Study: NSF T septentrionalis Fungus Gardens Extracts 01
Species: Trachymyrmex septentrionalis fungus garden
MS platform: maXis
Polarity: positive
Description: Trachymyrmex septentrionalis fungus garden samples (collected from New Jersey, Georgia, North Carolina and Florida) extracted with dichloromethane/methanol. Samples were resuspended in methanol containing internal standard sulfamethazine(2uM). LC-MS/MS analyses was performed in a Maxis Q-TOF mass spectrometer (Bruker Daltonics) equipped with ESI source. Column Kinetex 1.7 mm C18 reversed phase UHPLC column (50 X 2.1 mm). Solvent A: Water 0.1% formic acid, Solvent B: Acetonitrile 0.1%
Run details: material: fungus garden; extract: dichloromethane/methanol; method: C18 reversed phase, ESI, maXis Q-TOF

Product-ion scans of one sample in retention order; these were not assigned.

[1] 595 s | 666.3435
666.3425 (48), 664.4724 (3), 611.2762 (3), 610.2796 (9), 508.3644 (2), 500.3564 (3), 499.3546 (12), 443.2886 (4), 404.1148 (4), 358.1105 (4), 357.1148 (6), 356.1123 (18), 353.2713 (5), 352.2719 (31), 351.2672 (100), 337.2189 (6), 316.0795 (3), 273.2239 (2), 247.2060 (6), 241.1529 (3), 239.1473 (2), 217.1588 (2), 189.1243 (3)

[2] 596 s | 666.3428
666.3397 (63), 664.4884 (3), 663.4371 (4), 640.4698 (3), 612.2913 (4), 611.2791 (9), 610.2799 (8), 552.3467 (5), 540.3318 (3), 500.3599 (5), 499.3553 (20), 497.3337 (3), 496.2727 (3), 443.3033 (3), 406.1147 (3), 404.1091 (8), 396.3667 (3), 357.1216 (4), 356.1135 (30), 353.2721 (5), 352.2718 (33), 351.2687 (100), 338.2338 (4), 316.0742 (5), 307.1894 (3), 273.2207 (7), 263.1362 (5), 253.1890 (3), 247.2039 (23), 247.1339 (4), 241.1797 (3), 239.1463 (6), 225.1292 (3), 217.1616 (3), 211.0261 (3), 189.1273 (6)

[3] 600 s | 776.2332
774.5278 (3), 773.5188 (9), 719.5131 (5), 693.9948 (3), 608.2724 (6), 593.3757 (3), 445.1255 (4), 430.0877 (5), 429.0891 (19), 415.0367 (10), 374.0799 (5), 373.0815 (14), 372.0995 (3), 371.0997 (15), 361.0264 (3), 360.0342 (8), 359.0291 (40), 357.0697 (15), 356.0716 (27), 355.0696 (100), 341.0286 (8), 303.0213 (5), 301.0608 (6), 300.0625 (12), 299.0602 (41), 297.0828 (5), 286.0123 (4), 285.0085 (22), 283.0300 (3), 282.0501 (3), 281.0532 (13), 266.9976 (6), 226.0449 (4), 225.0463 (8), 223.0638 (20), 184.0726 (93)

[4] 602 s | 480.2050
480.2041 (100), 478.5051 (23), 478.4439 (15), 477.3196 (12), 448.3767 (9), 398.4261 (10), 397.4107 (11), 396.4166 (36), 396.3432 (11), 378.2027 (10), 366.9117 (10), 315.2078 (12), 314.2224 (10), 314.1643 (10), 313.3015 (10), 313.2324 (21), 310.3267 (16), 310.3018 (12), 296.2039 (28), 295.2074 (42), 289.0525 (11), 288.2303 (16), 283.2898 (15), 277.2021 (16), 266.9996 (14), 249.1809 (11), 245.1352 (15), 235.1012 (13), 223.1796 (14), 203.1394 (13), 199.9593 (12), 198.1842 (13), 197.9491 (34), 185.1443 (12), 183.9848 (12), 179.0953 (10)

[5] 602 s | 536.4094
536.4140 (37), 534.0126 (9), 507.4041 (11), 506.3949 (10), 455.3294 (15), 454.3304 (100), 454.2683 (17), 436.3203 (30), 424.3235 (12), 407.3112 (14), 406.3025 (13), 384.2478 (8), 383.1696 (8), 373.1732 (36), 370.3190 (9), 365.1647 (10), 356.2670 (9), 352.2277 (11), 332.2186 (9), 312.1955 (8), 299.3071 (8), 291.1019 (36), 286.1937 (11), 282.2776 (58), 282.1868 (8), 251.0328 (8), 231.1710 (8), 227.1890 (10), 225.0383 (8), 223.1451 (8), 216.0994 (17), 192.0612 (17), 188.1010 (8), 187.0747 (9), 185.1300 (8), 168.0018 (8)

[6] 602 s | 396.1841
394.4573 (3), 394.3448 (21), 379.3287 (2), 336.2643 (3), 317.2631 (4), 316.2645 (5), 313.3230 (4), 311.2318 (2), 291.3006 (5), 286.1750 (3), 273.1022 (3), 256.2634 (3), 235.1510 (3), 227.1385 (2), 215.1414 (3), 211.1179 (3), 201.9651 (3), 200.9682 (14), 199.9666 (100), 199.1544 (3), 185.1383 (3), 167.9704 (3), 166.9855 (4), 165.9809 (2)

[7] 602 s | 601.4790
601.4808 (100), 599.4574 (10), 586.5375 (8), 559.4643 (7), 541.4432 (9), 523.4177 (8), 511.3177 (8), 505.4037 (8), 459.3595 (16), 436.3178 (9), 433.3181 (7), 431.2242 (11), 419.3365 (7), 419.1656 (8), 376.2367 (7), 362.3336 (8), 340.2450 (8), 284.1973 (6), 282.1861 (7), 282.1087 (9), 280.0237 (6), 278.2181 (8), 277.2231 (8), 259.2480 (7), 258.2243 (6), 257.2284 (28), 255.2077 (8), 253.1654 (12), 251.0433 (7), 237.1057 (9), 228.9949 (9), 227.1576 (9), 227.0452 (8), 201.1639 (10), 193.0124 (10), 191.1441 (8)

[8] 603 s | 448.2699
448.2745 (43), 446.3831 (4), 446.3401 (3), 446.2569 (7), 445.3069 (6), 403.1929 (7), 390.3703 (3), 386.3573 (6), 359.0214 (3), 350.2040 (4), 343.0183 (4), 336.2212 (4), 306.1683 (6), 299.2780 (10), 290.2536 (4), 272.0558 (5), 266.9286 (4), 257.0455 (6), 232.9914 (7), 229.0568 (6), 220.0219 (8), 207.9815 (7), 183.1088 (8), 180.9977 (8), 180.1770 (5), 179.9949 (28), 169.9906 (7), 168.9982 (15), 167.9946 (100)

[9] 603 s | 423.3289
423.3302 (100), 421.3432 (3), 405.3183 (7), 403.3577 (3), 387.3583 (3), 369.1958 (3), 367.2766 (4), 349.2603 (6), 348.1308 (3), 336.2431 (8), 335.2401 (44), 333.0497 (3), 312.2137 (6), 311.2025 (9), 310.2241 (3), 307.2055 (6), 295.2029 (3), 293.1905 (35), 255.2156 (4), 239.1331 (3), 238.1325 (6), 237.1315 (54), 236.1473 (3), 227.1689 (3), 225.1084 (5), 224.1162 (11), 223.1176 (31), 221.2323 (4), 209.1452 (3), 196.0927 (4), 195.0844 (10), 185.1313 (4), 182.0686 (4), 181.0931 (8), 181.0671 (19), 178.1631 (3)

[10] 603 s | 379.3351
379.3398 (50), 377.3498 (8), 322.2534 (10), 311.2826 (12), 310.2544 (8), 309.2737 (12), 300.2803 (14), 299.2751 (22), 298.3112 (21), 296.2969 (15), 293.2319 (7), 270.2876 (9), 269.2280 (17), 259.2378 (23), 257.2641 (9), 256.2632 (100), 254.1939 (15), 243.2094 (13), 239.1772 (41), 236.1263 (17), 227.1763 (12), 214.1705 (22), 213.9752 (20), 213.1620 (17), 213.0994 (22), 212.1586 (22), 211.1456 (33), 200.1545 (17), 199.9650 (13), 199.1472 (29), 197.1331 (16), 185.1328 (13), 181.1039 (33), 173.1363 (18)

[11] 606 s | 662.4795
660.4713 (8), 659.6611 (5), 623.4663 (7), 609.8196 (5), 554.3654 (10), 553.3549 (27), 552.3529 (54), 551.3765 (7), 550.3711 (12), 509.3772 (7), 496.3076 (5), 495.2553 (6), 492.3297 (7), 440.2238 (12), 436.2695 (10), 392.2856 (6), 384.1374 (5), 380.2024 (8), 362.1990 (5), 334.1993 (7), 324.1450 (10), 304.2296 (9), 303.2307 (61), 288.1549 (6), 267.2128 (5), 258.2296 (21), 257.2259 (100), 255.1877 (5), 233.1490 (8), 232.1408 (7), 226.1355 (5), 208.2043 (6), 201.1641 (9), 193.1212 (12), 179.1052 (6), 173.1303 (5)

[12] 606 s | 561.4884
559.4769 (7), 559.3738 (15), 525.4950 (12), 503.3413 (18), 502.3453 (37), 501.3964 (14), 501.3447 (13), 464.3592 (7), 428.2595 (7), 421.2282 (10), 410.2330 (7), 372.2022 (9), 352.2393 (45), 330.1559 (7), 310.3111 (12), 310.0140 (7), 306.2260 (7), 280.2637 (31), 280.2342 (12), 279.2132 (9), 273.0126 (8), 264.1818 (7), 263.2527 (17), 262.2508 (100), 247.2104 (19), 245.2244 (19), 244.0576 (9), 243.1312 (10), 237.1988 (8), 233.1590 (11), 231.1812 (8), 221.2188 (8), 191.1419 (15), 185.0500 (11), 179.1459 (12), 177.0939 (8)

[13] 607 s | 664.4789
664.4771 (100), 662.5003 (30), 625.4212 (7), 553.3606 (23), 552.3508 (66), 551.3217 (11), 548.3892 (12), 507.3378 (11), 506.3344 (7), 495.2593 (8), 493.3419 (9), 492.3330 (23), 450.2899 (7), 440.2198 (13), 439.1999 (7), 436.2677 (17), 380.2095 (14), 362.3308 (9), 362.1908 (9), 334.1999 (8), 324.1509 (9), 318.2033 (9), 304.2331 (9), 303.2290 (35), 285.2196 (10), 260.1274 (11), 258.2305 (17), 257.2262 (69), 247.1684 (9), 230.1452 (7), 225.0550 (7), 216.1434 (7), 201.1739 (11), 193.1231 (8), 190.1156 (7), 179.1039 (8)

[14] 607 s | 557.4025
557.4001 (45), 540.4016 (4), 539.3804 (5), 504.3412 (5), 503.3408 (7), 502.3404 (30), 501.3392 (100), 484.3255 (6), 483.3316 (9), 446.2781 (6), 445.2795 (14), 428.2755 (5), 427.2633 (32), 395.2863 (7), 394.2910 (5), 383.3685 (4), 373.2215 (9), 372.2082 (10), 371.2052 (29), 351.2324 (25), 295.1619 (4), 285.0173 (5), 280.2680 (4), 269.3005 (5), 266.1894 (4), 263.2577 (5), 262.2540 (17), 259.0740 (7), 248.2132 (5), 247.2073 (30), 239.1154 (4), 231.1729 (16), 212.1980 (4), 193.1040 (7), 192.1441 (12), 191.1431 (29)

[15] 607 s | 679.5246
679.5211 (40), 677.4017 (18), 623.4567 (10), 608.3909 (11), 596.4736 (28), 595.4712 (71), 567.4154 (15), 551.3223 (24), 521.3908 (28), 514.1527 (14), 497.3139 (11), 495.2657 (25), 493.3949 (11), 487.1532 (10), 486.1586 (14), 483.3736 (15), 483.3375 (29), 466.3380 (20), 465.3294 (85), 463.3215 (10), 437.3336 (17), 420.3001 (11), 410.2778 (10), 409.2700 (32), 392.2580 (39), 391.2587 (100), 363.2543 (11), 354.2150 (12), 353.2660 (11), 353.2050 (39), 335.1936 (84), 325.2283 (13), 297.2815 (15), 279.1324 (28), 251.1397 (15), 206.0725 (11)

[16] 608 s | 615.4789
613.5135 (6), 613.4077 (4), 575.5307 (3), 536.3735 (4), 498.3768 (6), 497.3752 (11), 470.3449 (11), 469.3560 (16), 414.2147 (3), 413.3748 (4), 394.4030 (4), 383.3560 (4), 359.1987 (4), 356.2382 (4), 339.2455 (4), 338.2371 (16), 337.2318 (48), 325.2390 (4), 325.2054 (4), 310.2053 (6), 309.2027 (28), 298.2838 (3), 295.2319 (5), 259.0837 (4), 251.1540 (3), 250.1505 (4), 241.0749 (11), 237.1396 (6), 223.0507 (9), 215.1584 (5), 197.0822 (7), 195.0630 (5), 194.1168 (8), 193.1193 (55), 178.0860 (12), 177.0882 (100)

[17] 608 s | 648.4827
646.2536 (89), 537.3510 (9), 491.3512 (9), 490.3546 (14), 480.2067 (8), 469.3530 (11), 462.2840 (8), 424.2311 (12), 407.2270 (13), 406.2280 (18), 379.2252 (26), 378.2291 (79), 362.3460 (21), 360.2213 (11), 350.1640 (11), 337.2336 (11), 332.2306 (15), 325.3095 (8), 322.1690 (10), 309.2088 (8), 304.1522 (30), 303.2260 (13), 294.2599 (8), 287.1480 (30), 286.1434 (100), 276.1586 (13), 265.1778 (15), 263.1307 (12), 258.1484 (8), 257.2288 (10), 245.1192 (21), 226.1238 (9), 217.1235 (15), 190.1214 (32), 184.1717 (8), 177.0880 (66)

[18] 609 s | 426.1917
426.1879 (100), 424.3250 (56), 424.2092 (18), 410.3436 (15), 409.3992 (27), 409.3028 (17), 392.2249 (17), 370.1257 (21), 357.1192 (24), 356.1146 (65), 324.1415 (17), 316.0626 (11), 315.0750 (12), 314.0641 (42), 313.0649 (12), 312.2311 (28), 300.0482 (12), 282.9987 (14), 268.1335 (10), 258.0043 (14), 252.0526 (10), 249.2143 (17), 242.2962 (15), 239.1436 (23), 221.1019 (17), 215.1762 (17), 214.1385 (18), 205.1552 (15), 203.1405 (16), 201.1618 (19), 199.1478 (19), 189.1620 (13), 181.0323 (12), 177.0883 (13), 174.0874 (19), 167.9879 (12)

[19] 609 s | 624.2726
624.2711 (100), 622.0350 (6), 621.4421 (3), 571.2138 (4), 570.2158 (10), 569.2112 (29), 568.2093 (81), 520.4543 (2), 514.1392 (2), 513.1497 (7), 512.1434 (28), 511.2677 (3), 436.1174 (3), 419.1999 (2), 418.2028 (5), 418.1061 (5), 417.1998 (10), 401.2163 (4), 380.0518 (4), 379.1501 (6), 363.1421 (3), 362.1508 (3), 361.1382 (46), 345.1632 (4), 342.2044 (2), 327.2375 (3), 306.9959 (2), 305.0775 (11), 297.1695 (2), 257.2303 (4), 251.1215 (3), 234.1503 (2), 225.1600 (3), 223.1143 (3), 221.0430 (7), 211.0352 (4)

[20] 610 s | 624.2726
624.2725 (100), 622.4055 (3), 622.0223 (7), 570.2104 (11), 569.2154 (38), 568.2095 (100), 559.4354 (3), 558.0205 (4), 540.0017 (3), 513.1391 (15), 512.1500 (25), 454.2667 (3), 418.2047 (6), 417.2020 (13), 401.2221 (10), 380.0558 (7), 379.1478 (7), 367.3479 (3), 363.3377 (3), 362.1469 (6), 361.1399 (23), 345.1550 (4), 327.1718 (3), 306.0848 (3), 305.0763 (7), 301.2131 (3), 289.0970 (8), 267.0282 (3), 257.2294 (4), 243.2142 (3), 239.0550 (6), 231.1706 (3), 221.0398 (8), 206.0951 (3), 201.1660 (4), 189.1264 (3)

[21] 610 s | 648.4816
648.4791 (7), 646.2525 (89), 518.3439 (7), 490.3571 (13), 463.2878 (7), 462.2853 (13), 434.2900 (15), 407.2265 (7), 406.2221 (40), 388.2877 (5), 380.2268 (5), 379.2320 (20), 378.2263 (74), 361.2211 (7), 360.2138 (9), 350.1581 (29), 332.2245 (10), 323.1712 (5), 322.1628 (22), 305.1605 (12), 304.1553 (43), 303.2319 (28), 287.1446 (18), 286.1432 (100), 276.1622 (8), 272.1270 (6), 258.2276 (7), 258.1512 (7), 257.2244 (29), 245.1156 (18), 240.1420 (8), 227.1063 (5), 226.1216 (16), 207.1385 (6), 190.1238 (20), 176.1014 (7)

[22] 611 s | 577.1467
577.1470 (11), 575.4608 (3), 412.1629 (9), 411.1630 (27), 410.1604 (100), 382.1639 (15), 355.0994 (4), 354.0973 (19), 326.1016 (2), 262.1317 (2), 261.1294 (7), 244.1787 (4), 243.1736 (27), 229.1591 (5), 215.1783 (9), 201.1628 (5), 188.1150 (8), 187.1125 (39)

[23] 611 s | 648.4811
648.4871 (32), 646.2537 (26), 645.5124 (12), 491.3520 (10), 490.3506 (22), 480.3363 (14), 479.3413 (10), 462.2863 (11), 434.2858 (24), 406.2260 (30), 388.2787 (9), 379.2353 (9), 378.2308 (31), 360.2181 (14), 350.1609 (27), 332.2221 (18), 323.1659 (9), 322.1661 (34), 306.1600 (12), 305.1571 (10), 304.2264 (9), 304.1534 (36), 303.2326 (37), 287.1488 (19), 286.1432 (100), 276.1576 (13), 264.1320 (10), 257.2262 (27), 245.1162 (24), 241.1935 (10), 235.1287 (14), 217.1233 (14), 201.1636 (15), 190.1215 (17), 188.1097 (10), 176.1090 (16)

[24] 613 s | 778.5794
778.5786 (100), 776.5331 (1), 775.5451 (1), 720.5104 (1), 693.9996 (1), 609.2680 (1), 608.2676 (2), 563.5012 (1), 562.4871 (2), 561.4894 (1), 185.0755 (2), 184.0730 (34)

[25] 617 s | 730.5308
730.5278 (34), 728.5643 (4), 728.5082 (9), 619.3954 (3), 618.3920 (3), 589.5505 (5), 589.5093 (6), 563.2613 (7), 562.2686 (32), 561.2697 (79), 560.2644 (100), 504.2017 (3), 477.3164 (9), 392.2791 (4), 391.2823 (16), 356.1171 (12), 342.0596 (3), 330.0941 (3), 327.1133 (4), 313.1440 (5), 312.1431 (7), 295.1451 (8), 294.1339 (15), 281.1814 (3), 257.1023 (4), 249.1300 (3), 247.2038 (6), 240.1344 (4), 239.0909 (19), 233.1860 (3), 232.1786 (5), 231.1777 (7), 211.0943 (5), 193.1111 (4), 193.0897 (3), 171.1278 (3)

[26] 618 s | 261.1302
261.1329 (100), 246.8940 (5), 232.1127 (7), 216.1093 (12)

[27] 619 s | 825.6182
823.5772 (6), 770.5496 (5), 755.5005 (13), 623.4025 (6), 622.4049 (9), 594.4369 (6), 570.4324 (5), 567.3478 (8), 566.3348 (8), 530.3696 (10), 529.3723 (30), 527.3533 (5), 509.2684 (13), 474.3087 (10), 473.3062 (19), 399.2343 (5), 363.2105 (4), 354.1723 (5), 353.1807 (9), 352.1759 (93), 343.1640 (10), 336.1681 (5), 335.1694 (8), 334.1650 (100), 332.1535 (10), 323.1987 (16), 316.1535 (19), 307.2116 (5), 307.1717 (12), 306.1705 (23), 288.1593 (16), 271.1510 (5), 270.1453 (4), 261.1576 (5), 260.1656 (6), 219.1751 (7)

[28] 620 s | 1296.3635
519.1315 (6), 505.1000 (10), 504.1054 (13), 503.1088 (21), 448.1331 (8), 447.1086 (13), 446.1195 (14), 445.1201 (64), 432.0853 (7), 431.0883 (29), 430.1294 (6), 430.0884 (25), 429.0862 (80), 415.0390 (12), 374.0984 (8), 373.0890 (18), 372.0997 (32), 371.1009 (100), 361.0239 (12), 360.0269 (7), 359.0287 (28), 358.0634 (7), 357.0691 (36), 356.0696 (42), 355.0706 (88), 342.0167 (5), 341.0183 (8), 300.0614 (20), 299.0606 (48), 297.0835 (13), 295.1034 (6), 285.0041 (10), 281.0491 (6), 239.0934 (16), 225.0432 (10), 223.0636 (6)

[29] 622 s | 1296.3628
519.1441 (6), 506.1055 (4), 505.1085 (6), 504.1068 (15), 503.1066 (12), 449.1086 (6), 447.1141 (6), 446.1215 (18), 445.1195 (38), 432.0940 (7), 431.0856 (17), 430.0891 (19), 429.0915 (41), 415.0324 (9), 375.0717 (5), 374.0965 (5), 373.0965 (20), 372.1028 (32), 371.1023 (72), 370.1211 (4), 361.0235 (8), 360.0266 (4), 359.0268 (26), 358.0831 (6), 357.0698 (20), 356.0720 (33), 355.0692 (100), 301.0600 (5), 300.0565 (6), 299.0639 (29), 297.0858 (13), 295.0999 (4), 285.0141 (9), 239.0943 (9), 225.0476 (5), 221.0871 (6)

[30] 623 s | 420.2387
420.2398 (100), 418.2506 (3), 417.2444 (2), 404.2254 (4), 379.0817 (5), 368.2427 (3), 336.2673 (3), 326.0019 (6), 321.3127 (3), 269.2237 (6), 251.1442 (4), 235.1328 (3), 232.2101 (3), 214.0289 (4), 209.9999 (5), 194.0073 (5), 193.1259 (2), 190.0320 (5), 186.0338 (5), 170.9896 (4), 169.9933 (4), 168.0189 (4), 167.9933 (12)

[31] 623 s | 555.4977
553.4008 (4), 553.2985 (5), 552.5597 (4), 457.4089 (5), 435.2575 (4), 431.1947 (7), 395.2581 (3), 388.1946 (3), 387.1932 (20), 385.3212 (4), 368.3352 (3), 365.1264 (6), 355.0868 (4), 347.1511 (5), 306.1179 (4), 305.2391 (6), 305.1161 (16), 299.0588 (3), 292.2472 (21), 291.2432 (100), 281.2392 (5), 279.1642 (6), 271.2253 (6), 265.2691 (5), 264.1002 (5), 263.2368 (3), 253.2482 (4), 253.2136 (4), 245.2505 (4), 225.0422 (5), 221.2262 (5), 210.1738 (6), 209.1648 (13), 205.1561 (7), 187.1437 (7), 175.1415 (3)

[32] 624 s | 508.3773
508.3765 (86), 490.3701 (4), 489.3825 (3), 479.3644 (10), 478.3636 (26), 477.3611 (100), 476.3490 (22), 450.3635 (3), 445.8083 (3), 439.3035 (6), 438.3000 (11), 434.3082 (7), 428.2749 (3), 424.2949 (4), 408.7856 (3), 393.1661 (4), 384.2526 (8), 371.9603 (3), 356.2216 (4), 328.1819 (3), 326.1855 (4), 320.7924 (3), 312.1895 (3), 305.1794 (3), 302.1649 (3), 276.2442 (2), 275.1545 (5), 274.1637 (3), 262.8582 (3), 259.1209 (2), 248.1279 (3), 242.0772 (3), 241.2718 (3), 241.1152 (3), 230.1158 (6), 175.0142 (6)

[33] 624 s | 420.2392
420.2421 (100), 405.2220 (9), 405.0112 (4), 401.2719 (10), 380.2324 (10), 372.2527 (16), 340.3557 (21), 294.9907 (11), 290.9872 (12), 288.2638 (10), 285.0173 (9), 284.9486 (10), 284.3111 (14), 284.2824 (15), 267.1161 (11), 254.9539 (5), 245.2293 (10), 225.9571 (8), 190.1722 (12), 170.1547 (16), 168.9893 (13), 167.9933 (53)

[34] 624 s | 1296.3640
504.1039 (9), 503.1079 (20), 447.1172 (22), 446.1141 (24), 445.1195 (48), 432.0849 (9), 431.0927 (11), 430.0876 (31), 429.0881 (53), 415.0465 (6), 375.0814 (4), 374.0989 (5), 373.0946 (26), 372.0975 (32), 371.1003 (77), 369.1181 (4), 361.0283 (6), 360.0320 (9), 359.0260 (21), 357.0688 (25), 356.0712 (28), 355.0701 (100), 341.0157 (5), 303.0223 (6), 301.0677 (11), 300.0682 (9), 299.0604 (58), 297.0796 (4), 296.1077 (6), 295.1069 (4), 285.0099 (7), 281.0525 (9), 239.0926 (15), 225.0378 (6), 223.0598 (5), 221.0869 (4)

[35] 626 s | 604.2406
604.2347 (4), 602.3484 (22), 601.4983 (5), 601.3468 (15), 541.3889 (5), 516.3373 (6), 491.2587 (6), 484.3875 (6), 447.2947 (4), 442.1230 (8), 429.2794 (5), 405.0127 (5), 391.2983 (4), 338.0572 (4), 335.0138 (6), 334.0215 (13), 333.0296 (10), 332.0214 (100), 323.1555 (5), 321.2441 (6), 317.0870 (4), 307.0676 (5), 304.2461 (8), 303.2357 (7), 300.0500 (5), 270.2154 (5), 242.2071 (5), 231.1712 (7), 215.1833 (6), 199.9653 (11), 194.1232 (4), 193.1263 (6), 193.0767 (5), 191.0108 (6), 167.0291 (5), 165.0427 (9)

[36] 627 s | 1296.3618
519.1330 (6), 507.0960 (8), 505.1053 (5), 504.1065 (13), 503.1075 (17), 447.1167 (8), 446.1179 (7), 445.1188 (39), 433.0810 (5), 431.0840 (10), 430.0874 (37), 429.0864 (32), 417.0382 (6), 415.0402 (8), 374.0942 (7), 373.0952 (29), 372.1025 (24), 371.1026 (100), 361.0342 (5), 360.0290 (9), 359.0291 (20), 358.0664 (7), 357.0665 (22), 356.0706 (29), 355.0670 (86), 341.0192 (14), 301.0566 (6), 300.0632 (9), 299.0645 (21), 297.0781 (7), 285.0078 (7), 281.0555 (5), 239.0914 (4), 227.0232 (6), 225.0396 (4), 223.0614 (8)

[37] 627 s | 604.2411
602.4381 (19), 602.3435 (45), 601.5298 (13), 601.4735 (16), 601.3428 (68), 586.5382 (13), 559.5845 (12), 559.3860 (9), 544.4288 (14), 539.2742 (9), 520.3800 (9), 496.3167 (10), 465.2833 (19), 438.2756 (8), 405.1171 (10), 389.2433 (9), 378.3084 (11), 377.1941 (17), 337.2080 (10), 334.0244 (34), 333.0265 (21), 332.1662 (11), 332.0251 (100), 330.7147 (12), 321.2473 (11), 306.2497 (8), 303.2288 (17), 287.2301 (10), 267.0900 (10), 247.1643 (10), 243.1721 (11), 231.1725 (20), 207.0071 (15), 187.1446 (12), 179.0046 (12), 173.0971 (11)

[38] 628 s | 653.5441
651.5507 (4), 545.3713 (4), 544.3644 (36), 432.2343 (9), 427.2466 (3), 376.3203 (4), 373.0904 (6), 370.2506 (3), 343.2199 (3), 325.3122 (3), 320.1144 (3), 291.0056 (4), 283.1353 (4), 282.1336 (21), 281.1233 (4), 280.1182 (23), 265.1254 (22), 264.1226 (100), 263.1165 (15), 262.1075 (71), 246.1094 (3), 238.1419 (5), 237.1320 (6), 236.1277 (14), 234.1108 (5), 225.0716 (3), 221.0992 (3), 220.1313 (3), 220.0967 (18), 218.1202 (8), 216.0997 (9), 208.1065 (3), 206.1019 (5), 192.1389 (18), 191.1062 (5), 190.1231 (19)

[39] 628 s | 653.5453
650.4879 (2), 546.3771 (2), 544.3634 (23), 432.2352 (6), 370.2313 (2), 314.2300 (3), 291.0104 (5), 283.1479 (6), 282.1348 (18), 281.1173 (4), 280.1146 (14), 265.1276 (17), 264.1231 (100), 263.1102 (9), 262.1060 (45), 254.1392 (2), 247.1155 (2), 238.1065 (3), 236.1260 (12), 234.1107 (3), 225.0718 (4), 220.1372 (4), 220.0945 (17), 219.1177 (3), 218.1143 (8), 217.1002 (2), 216.1050 (3), 207.0644 (3), 197.0793 (3), 192.1362 (19), 191.1252 (2), 191.1000 (2), 190.1259 (9)

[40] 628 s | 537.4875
507.2781 (8), 499.4091 (11), 464.4140 (11), 455.3132 (10), 438.3570 (9), 432.3014 (7), 425.2193 (10), 420.4104 (8), 387.0049 (10), 378.1922 (9), 365.1632 (12), 363.1717 (9), 336.1790 (10), 311.3163 (14), 300.3033 (10), 299.3596 (7), 299.3061 (19), 292.1080 (13), 283.2843 (11), 282.2839 (42), 280.9264 (9), 273.1833 (7), 272.2673 (7), 266.1497 (14), 265.2728 (36), 264.2662 (100), 263.8287 (7), 262.2513 (10), 252.2629 (11), 245.2429 (11), 240.1929 (10), 224.2024 (12), 219.1199 (13), 215.1501 (9), 206.1888 (12), 205.1939 (12)
